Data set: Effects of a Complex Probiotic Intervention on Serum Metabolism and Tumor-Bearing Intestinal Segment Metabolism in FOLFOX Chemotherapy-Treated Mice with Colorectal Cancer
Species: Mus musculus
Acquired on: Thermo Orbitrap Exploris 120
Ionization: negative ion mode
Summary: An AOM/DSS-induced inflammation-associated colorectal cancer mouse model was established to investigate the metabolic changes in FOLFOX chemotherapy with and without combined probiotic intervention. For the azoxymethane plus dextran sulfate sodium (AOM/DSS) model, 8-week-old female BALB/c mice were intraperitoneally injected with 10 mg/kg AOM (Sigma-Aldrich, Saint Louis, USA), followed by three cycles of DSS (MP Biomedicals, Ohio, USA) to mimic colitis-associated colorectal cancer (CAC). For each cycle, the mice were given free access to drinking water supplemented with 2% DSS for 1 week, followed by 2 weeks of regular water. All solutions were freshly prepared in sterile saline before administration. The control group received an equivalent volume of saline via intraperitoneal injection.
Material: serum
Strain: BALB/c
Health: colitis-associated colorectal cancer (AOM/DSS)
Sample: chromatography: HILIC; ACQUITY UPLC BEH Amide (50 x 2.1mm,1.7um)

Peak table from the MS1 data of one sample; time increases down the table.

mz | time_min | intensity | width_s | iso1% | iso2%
160.061 | 2.83 | 1.2e5 | 4 | - | -
278.070 | 2.83 | 1.1e5 | 4 | - | -
89.029 | 2.83 | 1.1e5 | 5 | - | -
320.996 | 2.83 | 7.9e4 | 3 | - | -
422.113 | 2.83 | 7.7e4 | 4 | - | -
261.058 | 2.83 | 7.1e4 | 5 | - | -
297.082 | 2.83 | 6.9e4 | 9 | - | -
145.098 | 2.83 | 5.7e4 | 6 | - | -
158.988 | 2.83 | 5.4e4 | 35 | - | -
260.979 | 2.83 | 4.6e4 | 5 | - | -
258.981 | 2.83 | 4.6e4 | 5 | - | -
211.000 | 2.84 | 1.5e6 | 3 | - | -
306.032 | 2.84 | 2.4e5 | 3 | - | -
88.004 | 2.84 | 1.9e5 | 5 | - | -
150.039 | 2.84 | 1.8e5 | 3 | - | -
155.046 | 2.84 | 1.8e5 | 12 | - | -
157.025 | 2.84 | 1.4e5 | 5 | - | -
219.076 | 2.84 | 1.3e5 | 3 | - | -
463.092 | 2.84 | 1.2e5 | 10 | - | -
452.081 | 2.84 | 1.1e5 | 5 | - | -
333.048 | 2.84 | 1.1e5 | 3 | - | -
220.995 | 2.84 | 9.8e4 | 16 | - | -
299.098 | 2.84 | 9.3e4 | 4 | - | -
285.270 | 2.84 | 7.8e4 | 40 | - | -
253.092 | 2.84 | 7.7e4 | 5 | - | -
316.087 | 2.84 | 7.5e4 | 3 | - | -
302.072 | 2.84 | 6.8e4 | 6 | - | -
219.006 | 2.84 | 6.6e4 | 7 | - | -
163.061 | 2.84 | 6.4e4 | 14 | - | -
260.077 | 2.84 | 6.1e4 | 3 | - | -
165.040 | 2.84 | 5.6e4 | 14 | - | -
182.063 | 2.84 | 4.9e4 | 4 | - | -
201.025 | 2.85 | 1.0e6 | 35 | - | -
179.107 | 2.85 | 2.6e5 | 2 | - | -
367.134 | 2.85 | 2.2e5 | 5 | - | -
235.973 | 2.85 | 2.0e5 | 34 | - | -
223.097 | 2.85 | 1.6e5 | 3 | - | -
210.016 | 2.85 | 1.0e5 | 10 | - | -
113.035 | 2.85 | 5.7e4 | 5 | - | -
93.045 | 2.86 | 2.2e5 | 3 | - | -
225.087 | 2.86 | 2.1e5 | 5 | - | -
100.040 | 2.86 | 7.1e4 | 7 | - | -
137.035 | 2.87 | 1.5e6 | 3 | - | -
235.081 | 2.87 | 3.1e5 | 3 | - | -
89.026 | 2.87 | 2.5e5 | 3 | - | -
203.022 | 2.87 | 1.7e5 | 32 | - | -
789.029 | 2.87 | 1.1e5 | 3 | - | -
556.156 | 2.87 | 1.0e5 | 4 | - | -
898.072 | 2.87 | 1.0e5 | 3 | - | -
381.083 | 2.87 | 9.1e4 | 7 | - | -
999.106 | 2.88 | 1.2e6 | 3 | - | -
1124.120 | 2.88 | 7.5e5 | 3 | - | -
751.074 | 2.88 | 5.6e5 | 3 | - | -
626.060 | 2.88 | 5.6e5 | 3 | - | -
278.980 | 2.88 | 4.9e5 | 4 | - | -
771.059 | 2.88 | 3.9e5 | 3 | - | -
896.073 | 2.88 | 3.3e5 | 3 | - | -
787.031 | 2.88 | 3.0e5 | 3 | - | -
1021.087 | 2.88 | 2.9e5 | 3 | - | -
199.072 | 2.88 | 2.8e5 | 9 | - | -
912.045 | 2.88 | 2.7e5 | 3 | - | -
387.106 | 2.88 | 1.9e5 | 4 | - | -
1023.084 | 2.88 | 1.7e5 | 3 | - | -
885.085 | 2.88 | 1.7e5 | 3 | - | -
374.035 | 2.88 | 1.7e5 | 3 | - | -
474.108 | 2.88 | 1.4e5 | 3 | - | -
1040.062 | 2.88 | 6.1e4 | 3 | - | -
142.014 | 2.88 | 6.1e4 | 10 | - | -
125.006 | 2.89 | 1.4e6 | 5 | - | -
87.008 | 2.89 | 1.3e6 | 4 | - | -
492.118 | 2.89 | 8.1e5 | 4 | 18 | -
286.059 | 2.89 | 5.8e5 | 5 | - | -
662.016 | 2.89 | 2.8e5 | 3 | - | -
396.004 | 2.89 | 2.6e5 | 3 | - | -
242.076 | 2.89 | 2.4e5 | 3 | - | -
181.000 | 2.89 | 2.4e5 | 5 | - | -
491.122 | 2.89 | 1.9e5 | 4 | - | -
307.138 | 2.89 | 1.7e5 | 5 | - | -
773.054 | 2.89 | 1.6e5 | 3 | - | -
523.028 | 2.89 | 1.4e5 | 3 | - | -
1059.039 | 2.89 | 1.3e5 | 3 | - | -
266.018 | 2.89 | 1.3e5 | 5 | - | -
648.042 | 2.89 | 1.0e5 | 3 | - | -
427.125 | 2.89 | 8.9e4 | 8 | - | -
329.247 | 2.89 | 8.9e4 | 8 | - | -
133.014 | 2.89 | 8.8e4 | 14 | - | -
338.011 | 2.89 | 7.8e4 | 7 | - | -
642.090 | 2.89 | 7.3e4 | 56 | - | -
379.067 | 2.89 | 6.2e4 | 6 | - | -
311.295 | 2.89 | 4.5e4 | 8 | - | -
460.140 | 2.89 | 4.2e4 | 6 | - | -
332.078 | 2.90 | 1.5e6 | 3 | 27 | -
286.977 | 2.90 | 9.6e5 | 3 | - | -
281.995 | 2.90 | 7.5e5 | 6 | - | -
125.004 | 2.90 | 6.3e5 | 5 | - | -
403.101 | 2.90 | 5.0e5 | 6 | - | -
484.132 | 2.90 | 3.9e5 | 3 | - | -
555.153 | 2.90 | 3.7e5 | 5 | - | -
558.985 | 2.90 | 3.0e5 | 2 | - | -
116.928 | 2.90 | 2.5e5 | 9 | - | -
227.128 | 2.90 | 2.4e5 | 3 | - | -
417.999 | 2.90 | 2.1e5 | 5 | - | -
433.973 | 2.90 | 1.9e5 | 5 | - | -
554.156 | 2.90 | 1.6e5 | 5 | - | -
428.992 | 2.90 | 1.6e5 | 5 | - | -
288.973 | 2.90 | 1.5e5 | 3 | - | -
106.980 | 2.90 | 1.5e5 | 3 | - | -
580.969 | 2.90 | 1.5e5 | 4 | - | -
464.106 | 2.90 | 1.0e5 | 5 | - | -
183.138 | 2.90 | 9.2e4 | 3 | - | -
81.034 | 2.90 | 9.2e4 | 8 | - | -
212.034 | 2.90 | 8.5e4 | 4 | - | -
128.007 | 2.90 | 7.5e4 | 4 | - | -
166.017 | 2.90 | 6.8e4 | 4 | - | -
359.118 | 2.92 | 1.8e6 | 3 | 13 | -
181.028 | 2.92 | 1.3e6 | 3 | - | -
95.013 | 2.92 | 9.9e5 | 9 | 6 | -
125.024 | 2.92 | 7.5e5 | 7 | 8 | 21
206.010 | 2.92 | 6.4e5 | 4 | - | -
83.013 | 2.92 | 6.1e5 | 4 | - | -
211.038 | 2.92 | 5.6e5 | 3 | - | -
274.140 | 2.92 | 5.1e5 | 3 | - | -
73.029 | 2.92 | 4.2e5 | 12 | - | -
82.029 | 2.92 | 3.9e5 | 10 | - | -
97.029 | 2.92 | 3.5e5 | 4 | - | -
327.232 | 2.92 | 3.4e5 | 34 | - | -
128.034 | 2.92 | 3.4e5 | 2 | - | -
173.056 | 2.92 | 2.7e5 | 9 | - | -
225.061 | 2.92 | 2.6e5 | 4 | - | -
255.071 | 2.92 | 2.3e5 | 3 | - | -
363.998 | 2.92 | 2.2e5 | 3 | - | -
88.004 | 2.92 | 2.0e5 | 3 | - | -
221.984 | 2.92 | 1.7e5 | 3 | - | -
329.027 | 2.92 | 1.7e5 | 3 | - | -
190.071 | 2.92 | 1.6e5 | 4 | - | -
364.091 | 2.92 | 1.5e5 | 6 | - | -
99.045 | 2.92 | 1.5e5 | 11 | - | -
321.066 | 2.92 | 1.5e5 | 5 | - | -
435.295 | 2.92 | 1.4e5 | 9 | - | -
81.953 | 2.92 | 1.3e5 | 5 | - | -
461.311 | 2.92 | 1.3e5 | 3 | - | -
199.010 | 2.92 | 1.2e5 | 3 | - | -
463.326 | 2.92 | 1.1e5 | 4 | - | -
202.071 | 2.92 | 1.1e5 | 12 | - | -
261.046 | 2.92 | 1.1e5 | 5 | - | -
417.321 | 2.92 | 1.1e5 | 54 | - | -
321.079 | 2.92 | 9.8e4 | 5 | - | -
173.081 | 2.92 | 8.5e4 | 5 | - | -
299.185 | 2.92 | 8.2e4 | 3 | - | -
163.024 | 2.92 | 7.6e4 | 13 | - | -
422.114 | 2.92 | 7.6e4 | 3 | - | -
256.227 | 2.92 | 6.4e4 | 7 | - | -
284.043 | 2.92 | 6.1e4 | 9 | - | -
546.171 | 2.93 | 1.2e6 | 3 | - | -
326.108 | 2.93 | 8.2e5 | 3 | - | -
221.066 | 2.93 | 7.6e5 | 11 | 9 | -
324.092 | 2.93 | 6.6e5 | 12 | 13 | -
268.066 | 2.93 | 3.6e5 | 3 | - | -
103.003 | 2.93 | 3.3e5 | 5 | - | -
299.005 | 2.93 | 2.8e5 | 3 | - | -
116.035 | 2.93 | 2.8e5 | 3 | - | -
191.019 | 2.93 | 2.7e5 | 12 | - | -
115.040 | 2.93 | 2.5e5 | 11 | - | -
267.082 | 2.93 | 2.4e5 | 3 | - | -
226.082 | 2.93 | 2.4e5 | 5 | - | -
87.020 | 2.93 | 2.4e5 | 3 | - | -
105.019 | 2.93 | 2.3e5 | 3 | - | -
195.050 | 2.93 | 2.3e5 | 5 | - | -
96.020 | 2.93 | 2.3e5 | 3 | - | -
172.061 | 2.93 | 2.2e5 | 5 | - | -
75.008 | 2.93 | 1.9e5 | 18 | - | -
185.056 | 2.93 | 1.9e5 | 5 | - | -
124.040 | 2.93 | 1.7e5 | 13 | - | -
305.247 | 2.93 | 1.6e5 | 33 | - | -
215.018 | 2.93 | 1.6e5 | 4 | - | -
309.064 | 2.93 | 1.6e5 | 4 | - | -
74.024 | 2.93 | 1.5e5 | 3 | - | -
94.980 | 2.93 | 1.4e5 | 12 | - | -
147.029 | 2.93 | 1.3e5 | 12 | - | -
174.992 | 2.93 | 1.3e5 | 5 | - | -
202.025 | 2.93 | 1.3e5 | 36 | - | -
87.045 | 2.93 | 1.3e5 | 11 | - | -
253.055 | 2.93 | 1.3e5 | 3 | - | -
381.007 | 2.93 | 1.2e5 | 3 | - | -
223.019 | 2.93 | 1.2e5 | 3 | - | -
222.061 | 2.93 | 1.0e5 | 9 | - | -
204.087 | 2.93 | 1.0e5 | 6 | - | -
514.100 | 2.93 | 1.0e5 | 3 | - | -
288.012 | 2.93 | 1.0e5 | 3 | - | -
387.165 | 2.93 | 1.0e5 | 5 | - | -
333.057 | 2.93 | 9.7e4 | 4 | - | -
158.045 | 2.93 | 9.0e4 | 3 | - | -
357.109 | 2.93 | 7.6e4 | 3 | - | -
251.095 | 2.93 | 7.5e4 | 13 | - | -
261.058 | 2.93 | 7.5e4 | 3 | - | -
331.082 | 2.93 | 7.2e4 | 7 | - | -
134.046 | 2.93 | 7.0e4 | 4 | - | -
102.019 | 2.93 | 6.8e4 | 3 | - | -
171.040 | 2.93 | 6.3e4 | 4 | - | -
204.055 | 2.93 | 5.9e4 | 11 | - | -
